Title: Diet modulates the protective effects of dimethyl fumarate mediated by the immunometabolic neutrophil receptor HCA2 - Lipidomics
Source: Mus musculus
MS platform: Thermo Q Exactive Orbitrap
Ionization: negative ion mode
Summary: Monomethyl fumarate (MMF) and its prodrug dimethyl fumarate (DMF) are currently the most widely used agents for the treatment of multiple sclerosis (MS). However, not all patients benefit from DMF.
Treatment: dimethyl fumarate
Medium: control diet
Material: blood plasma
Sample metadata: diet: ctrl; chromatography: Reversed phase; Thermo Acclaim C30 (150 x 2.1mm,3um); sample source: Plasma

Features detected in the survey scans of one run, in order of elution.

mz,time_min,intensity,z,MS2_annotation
1529.8454,1.20,3.3e6,1,
1441.7947,1.20,3.2e6,1,
1485.8210,1.20,3.2e6,1,
1573.8721,1.20,3.1e6,1,
1397.7681,1.20,2.7e6,1,
1617.8981,1.20,2.5e6,1,
1353.7430,1.20,2.4e6,-,
1661.9252,1.20,2.2e6,-,
1309.7161,1.20,2.1e6,1,
1706.9540,1.20,1.7e6,-,
1431.7680,1.22,8.3e5,-,
1519.8203,1.22,7.4e5,-,
269.0873,1.28,2.3e6,1,
576.5646,1.28,1.1e6,-,
460.6472,1.28,8.3e5,-,
502.6319,1.28,8.0e5,-,
500.6347,1.28,7.7e5,-,
444.6732,1.28,7.6e5,-,
321.0431,1.32,1.4e6,-,C15H13O6S-
333.0069,1.32,8.0e5,-,
514.2837,1.45,4.1e6,1,
329.0301,1.50,2.4e6,1,C16H9O8-
291.0832,1.50,1.9e6,1,EDTA; C10H16N2O8 [M-H]-
439.2465,1.50,9.5e5,1,
449.2753,1.50,7.5e5,1,
498.2892,1.58,1.3e6,1,
407.2800,1.58,1.2e6,1,
329.2330,1.58,1.2e6,1,
343.9945,1.62,4.1e6,1,
329.0465,1.62,2.2e6,1,
267.1599,1.62,1.1e6,1,C15H23O4-
265.1478,1.96,2.7e6,1,C12H26O4S [M-H]-
586.3151,2.19,1.9e6,1,LPC 20:5; C28H48NO7P [M+HCOO]-
526.2939,2.19,9.5e5,1,C27H45NO7P-
562.3148,2.26,2.6e6,1,LPC 18:3; C26H48NO7P [M+HCOO]-
311.1684,2.26,2.2e6,1,
502.2939,2.26,1.1e6,1,C25H45NO7P-
512.2988,2.30,2.0e6,1,LPC 14:0; C22H46NO7P [M+HCOO]-
619.2886,2.35,5.2e6,1,LPI 20:4; C29H49O12P [M-H]-
391.2850,2.35,8.9e5,1,
